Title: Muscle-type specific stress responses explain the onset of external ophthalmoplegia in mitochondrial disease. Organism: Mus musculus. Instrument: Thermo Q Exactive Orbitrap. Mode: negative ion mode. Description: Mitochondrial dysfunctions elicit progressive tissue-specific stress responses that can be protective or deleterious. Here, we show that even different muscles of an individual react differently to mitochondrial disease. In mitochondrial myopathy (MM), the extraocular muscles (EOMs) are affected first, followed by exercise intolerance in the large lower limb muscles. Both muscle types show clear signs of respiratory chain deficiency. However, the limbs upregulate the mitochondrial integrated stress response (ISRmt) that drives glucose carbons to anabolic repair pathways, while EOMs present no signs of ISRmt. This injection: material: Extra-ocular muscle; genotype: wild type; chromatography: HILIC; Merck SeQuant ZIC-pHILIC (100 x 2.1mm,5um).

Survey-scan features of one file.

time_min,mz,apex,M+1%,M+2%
11.66,87.045,2.4e5,-,-
11.68,267.073,1.3e6,-,-
11.68,78.959,7.7e5,-,-
11.68,135.031,5.6e5,-,-
11.68,134.047,1.9e5,-,-
11.70,695.090,3.5e6,25,7
11.70,60.981,2.8e6,-,-
11.70,133.014,2.7e6,-,-
11.70,717.071,1.1e6,-,-
11.70,577.059,4.4e5,-,-
11.70,239.034,4.1e5,-,-
11.70,228.028,2.1e5,-,-
11.72,341.109,1.9e6,20,-
11.72,689.159,3.9e5,-,-
11.74,60.968,2.4e5,-,-
11.76,391.004,3.0e6,11,-
11.76,145.014,8.4e5,-,-
11.76,412.986,5.8e5,-,-
11.76,739.053,3.8e5,-,-
11.76,173.515,3.1e5,-,-
11.76,61.057,2.6e5,-,-
11.78,56.996,3.6e6,-,-
11.78,306.077,3.1e5,-,-
11.80,103.004,3.1e6,-,-
11.80,124.002,6.1e5,-,-
11.80,128.035,1.6e5,-,-
11.82,140.012,3.9e6,-,-
11.82,59.014,1.8e6,-,-
11.82,496.968,3.0e5,-,-
11.82,230.015,2.2e5,-,-
11.84,322.045,6.7e5,-,-
11.84,129.018,3.0e5,-,-
11.84,237.124,2.6e5,-,-
11.86,166.957,3.8e6,-,-
11.86,223.994,3.4e5,-,-
11.88,133.014,4.0e6,-,-
11.88,140.012,3.3e6,-,-
11.88,60.998,1.8e6,-,-
11.88,161.994,7.5e5,-,-
11.88,201.986,5.5e5,-,-
